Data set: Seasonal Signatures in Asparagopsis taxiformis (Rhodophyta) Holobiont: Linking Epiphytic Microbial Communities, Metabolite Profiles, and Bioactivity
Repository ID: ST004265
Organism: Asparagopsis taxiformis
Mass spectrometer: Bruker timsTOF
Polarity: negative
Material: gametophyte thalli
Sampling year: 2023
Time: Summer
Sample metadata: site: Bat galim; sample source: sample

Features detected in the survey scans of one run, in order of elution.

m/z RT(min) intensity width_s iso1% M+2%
704.804 11.03 1.7e3 7 - -
718.966 11.03 1.7e3 9 - -
704.942 11.03 1.6e3 11 - -
705.105 11.03 1.6e3 9 - -
719.750 11.03 1.6e3 7 - -
703.543 11.03 1.6e3 20 - -
704.868 11.03 1.6e3 7 - -
719.447 11.03 1.6e3 20 - -
718.863 11.03 1.6e3 9 - -
681.494 11.03 1.6e3 11 - -
870.510 11.03 1.5e3 15 - -
517.282 11.03 1.5e3 36 - -
719.978 11.03 1.4e3 9 - -
704.839 11.03 1.4e3 7 125 -
827.586 11.03 1.4e3 11 - -
174.841 11.07 4.8e3 80 - -
723.455 11.07 4.4e3 76 - -
515.282 11.07 3.5e3 52 - -
759.618 11.07 3.4e3 61 - -
840.478 11.07 3.4e3 36 47 -
452.018 11.07 2.8e3 7 - -
710.266 11.07 2.8e3 12 - -
825.573 11.07 2.6e3 15 - -
884.548 11.07 2.4e3 21 55 -
746.347 11.07 2.2e3 22 - -
585.361 11.07 2.0e3 72 - -
757.526 11.07 1.9e3 21 - -
733.434 11.07 1.9e3 55 - -
779.573 11.07 1.8e3 18 - -
717.572 11.07 1.8e3 10 - -
705.813 11.07 1.7e3 9 - -
705.688 11.07 1.6e3 9 - -
669.605 11.07 1.5e3 23 - -
539.391 11.07 1.4e3 11 - -
764.580 11.07 1.3e3 25 - -
671.352 11.07 1.3e3 14 - -
666.304 11.07 1.1e3 11 - -
727.628 11.07 1.1e3 11 - -
553.312 11.10 4.5e3 87 49 110
357.320 11.10 3.6e3 40 - -
773.454 11.10 2.7e3 17 - -
332.729 11.10 2.6e3 46 - -
797.557 11.10 1.8e3 22 - -
898.563 11.10 1.5e3 9 - -
485.272 11.12 3.0e3 65 - -
732.331 11.12 2.7e3 23 - -
791.545 11.12 2.1e3 37 - -
838.542 11.12 2.1e3 14 66 -
455.272 11.12 1.9e3 52 - -
601.355 11.12 1.6e3 15 - -
741.434 11.12 1.5e3 24 - -
487.269 11.12 1.5e3 17 - -
538.396 11.12 1.4e3 19 - -
419.152 11.15 4.0e3 31 32 -
591.338 11.15 2.6e3 53 - -
745.463 11.15 2.1e3 9 - -
536.384 11.15 2.1e3 17 - -
756.531 11.15 2.0e3 20 - -
514.361 11.15 1.9e3 33 - -
240.793 11.17 5.7e3 6 - -
365.265 11.19 1.2e3 10 - -
787.337 11.21 4.1e3 6 - -
785.339 11.21 3.9e3 6 - -
343.020 11.21 2.5e3 5 - -
655.307 11.21 2.0e3 6 - -
391.359 11.21 1.9e3 8 - -
693.413 11.25 1.9e3 5 - -
302.988 11.25 1.4e3 7 - -
425.364 11.28 1.4e3 5 - -
422.328 11.32 3.0e3 5 - -
320.999 11.32 2.1e3 11 - -
672.274 11.39 5.5e3 10 - -
326.271 11.39 1.8e3 13 - -
640.300 11.41 2.9e3 16 - -
703.298 11.41 1.2e3 5 - -
363.327 11.43 2.3e3 6 - -
391.021 11.43 1.6e3 6 - -
516.288 11.45 4.6e3 13 31 -
496.282 11.45 2.2e3 11 - -
491.375 11.47 2.6e3 7 - -
476.276 11.47 2.3e3 13 - -
505.390 11.49 2.9e3 5 - -
445.369 11.49 2.4e3 4 - -
379.358 11.49 1.9e3 9 - -
497.341 11.51 3.8e3 7 - -
601.469 11.51 2.0e3 5 - -
587.453 11.51 2.0e3 4 - -
725.440 11.53 1.8e3 9 - -
483.325 11.53 1.7e3 7 - -
154.948 11.58 4.2e3 27 - -
314.894 11.58 2.1e3 17 - -
174.954 11.60 2.2e3 14 - -
234.921 11.62 2.1e3 23 - -
256.923 11.64 1.4e3 7 - -
240.908 11.66 4.2e3 13 - -
134.895 11.66 2.1e3 44 - -
290.904 11.66 1.8e3 9 - -
237.916 11.67 5.7e3 13 - -
376.856 11.67 4.4e3 10 - -
318.886 11.67 3.5e3 10 - -
